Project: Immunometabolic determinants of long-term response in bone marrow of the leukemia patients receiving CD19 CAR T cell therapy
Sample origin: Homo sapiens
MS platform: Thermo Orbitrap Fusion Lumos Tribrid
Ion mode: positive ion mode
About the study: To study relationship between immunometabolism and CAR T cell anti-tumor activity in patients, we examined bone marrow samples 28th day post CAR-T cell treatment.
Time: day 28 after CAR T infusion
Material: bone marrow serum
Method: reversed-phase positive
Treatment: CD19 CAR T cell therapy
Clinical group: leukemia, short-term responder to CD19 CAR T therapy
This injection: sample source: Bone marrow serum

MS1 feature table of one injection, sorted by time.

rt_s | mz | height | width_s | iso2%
2 | 182.985 | 4.6e6 | 7 | 56
2 | 159.969 | 4.5e6 | 2 | -
2 | 114.971 | 4.1e6 | 2 | -
2 | 297.083 | 2.9e6 | 1 | 9
2 | 236.939 | 2.4e6 | 5 | -
2 | 299.062 | 2.0e6 | 1 | -
2 | 156.966 | 1.9e6 | 5 | -
2 | 163.940 | 1.6e6 | 2 | -
2 | 161.003 | 1.4e6 | 1 | -
2 | 135.945 | 1.4e6 | 1 | -
2 | 131.974 | 1.3e6 | 2 | -
2 | 176.972 | 1.3e6 | 7 | -
2 | 132.004 | 1.3e6 | 2 | -
2 | 111.968 | 1.2e6 | 4 | -
2 | 271.873 | 1.2e6 | 2 | -
2 | 140.996 | 1.2e6 | 1 | -
2 | 161.970 | 1.2e6 | 1 | -
2 | 162.002 | 1.1e6 | 2 | -
2 | 140.962 | 1.0e6 | 1 | -
2 | 185.984 | 1.0e6 | 2 | -
2 | 117.959 | 9.7e5 | 1 | -
2 | 241.884 | 9.6e5 | 1 | -
2 | 163.998 | 9.0e5 | 2 | -
2 | 182.962 | 9.0e5 | 6 | -
2 | 223.989 | 8.9e5 | 5 | -
2 | 169.977 | 8.3e5 | 23 | -
2 | 213.923 | 8.2e5 | 1 | -
2 | 114.073 | 8.2e5 | 1 | -
2 | 100.510 | 8.0e5 | 1 | -
2 | 155.974 | 8.0e5 | 1 | -
2 | 146.961 | 7.9e5 | 1 | -
2 | 116.962 | 7.8e5 | 1 | -
2 | 145.954 | 7.8e5 | 1 | -
2 | 117.980 | 7.3e5 | 1 | -
2 | 131.930 | 7.3e5 | 3 | -
2 | 140.951 | 7.2e5 | 1 | -
2 | 285.010 | 7.1e5 | 1 | -
2 | 142.959 | 6.9e5 | 2 | -
2 | 112.967 | 6.5e5 | 1 | -
2 | 142.967 | 6.5e5 | 2 | -
